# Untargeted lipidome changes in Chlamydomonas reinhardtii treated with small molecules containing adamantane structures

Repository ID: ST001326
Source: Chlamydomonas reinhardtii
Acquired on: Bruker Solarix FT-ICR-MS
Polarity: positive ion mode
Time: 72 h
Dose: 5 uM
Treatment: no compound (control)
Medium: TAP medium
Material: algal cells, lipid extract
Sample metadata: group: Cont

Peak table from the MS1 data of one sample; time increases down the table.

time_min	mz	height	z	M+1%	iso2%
25.82	873.545	4.7e6	1	26	-
25.82	706.500	2.5e6	1	45	-
25.83	395.306	5.5e6	-	-	-
25.83	926.570	4.4e6	-	-	-
25.83	790.393	2.2e6	-	-	-
25.83	756.544	2.0e6	-	-	-
25.83	395.331	1.8e6	-	-	-
25.84	836.576	2.7e6	1	50	-
25.84	593.555	2.7e6	1	44	-
25.84	784.567	1.9e6	-	-	-
25.85	893.507	3.2e6	1	71	-
25.85	863.653	2.9e6	-	-	-
25.86	862.636	5.2e6	-	-	-
25.86	678.671	2.8e6	1	44	-
25.86	817.603	2.3e6	1	54	-
25.86	889.664	2.1e6	-	-	-
25.88	593.519	3.0e6	1	41	-
25.88	682.546	2.7e6	-	-	-
25.88	646.746	2.7e6	-	-	-
25.88	647.214	2.1e6	-	-	-
25.88	682.503	2.1e6	1	57	-
25.89	593.576	5.8e6	-	-	-
25.89	862.586	4.8e6	1	68	-
25.89	1928.044	4.1e6	-	-	-
25.89	873.409	2.3e6	-	-	-
25.89	646.697	2.3e6	-	-	-
25.89	817.630	2.0e6	-	-	-
25.89	646.232	1.9e6	-	-	-
25.90	791.594	8.1e6	-	-	-
25.90	678.630	2.0e6	1	68	-
25.90	927.564	2.0e6	-	-	-
25.91	862.662	4.9e6	-	-	-
25.91	678.648	2.2e6	-	-	-
25.92	735.558	5.1e6	-	-	-
25.92	888.592	3.4e6	1	67	-
25.92	593.548	2.9e6	1	40	-
25.92	863.607	2.7e6	-	-	-
25.92	646.731	2.0e6	-	-	-
25.92	817.578	1.8e6	-	-	-
25.92	893.364	1.8e6	1	74	-
25.93	733.405	3.4e6	1	36	-
25.93	893.429	3.1e6	1	77	-
25.93	791.609	2.9e6	-	-	-
25.93	435.773	2.1e6	-	-	-
25.94	836.585	3.2e6	-	-	-
25.94	646.763	2.7e6	-	-	-
25.94	646.292	2.2e6	-	-	-
25.94	894.515	2.2e6	1	56	-
25.94	864.676	1.9e6	-	-	-
25.94	663.412	1.8e6	-	-	-
25.95	720.461	3.7e6	1	46	-
25.95	888.531	2.1e6	1	67	-
25.95	360.261	2.0e6	-	-	-
25.96	720.542	8.2e6	-	-	-
25.96	836.614	3.6e6	-	-	-
25.96	754.509	2.8e6	-	-	-
25.97	720.515	7.2e6	1	44	13
25.97	1932.195	5.1e6	-	-	-
25.97	720.567	3.6e6	-	-	-
25.97	706.527	2.1e6	1	61	-
25.99	682.524	3.1e6	-	-	-
25.99	682.457	1.8e6	-	-	-
26.00	1940.560	4.6e6	-	-	-
26.00	873.530	3.7e6	-	-	-
26.00	721.545	3.6e6	-	-	-
26.01	862.603	5.0e6	-	-	-
26.01	838.602	2.2e6	-	-	-
26.02	862.525	3.3e6	1	59	-
26.02	682.508	3.2e6	1	50	-
26.02	791.562	1.9e6	-	-	-
26.03	746.541	2.9e6	-	-	-
26.03	663.399	2.2e6	-	-	-
26.03	836.520	2.0e6	-	-	-
26.03	646.802	1.8e6	-	-	-
26.03	721.570	1.7e6	-	-	-
26.04	748.493	2.0e6	1	59	-
26.07	1936.373	5.6e6	-	-	-
26.07	888.676	2.0e6	-	-	-
26.09	663.436	2.2e6	-	-	-
26.09	791.588	2.1e6	-	-	-
26.10	646.786	2.4e6	-	-	-
26.10	894.480	1.9e6	-	-	-
26.12	736.546	5.3e6	-	-	-
26.13	813.590	4.7e6	-	-	-
26.13	792.573	3.5e6	1	46	-
26.14	864.571	1.8e6	-	-	-
26.15	1928.060	4.0e6	-	-	-
26.16	746.512	3.2e6	-	-	-
26.16	893.478	2.7e6	-	-	-
26.16	682.523	2.4e6	1	54	-
26.17	607.539	2.2e6	1	55	-
26.17	663.414	2.1e6	-	-	-
26.19	890.658	3.3e6	1	80	-
26.19	891.613	2.3e6	-	-	-
26.19	607.554	1.9e6	-	-	-
26.20	732.406	2.3e6	-	-	-
26.21	864.648	8.0e6	-	-	-
26.21	734.423	7.5e6	-	-	-
26.21	710.520	3.3e6	1	24	-
26.21	853.619	2.7e6	1	53	-
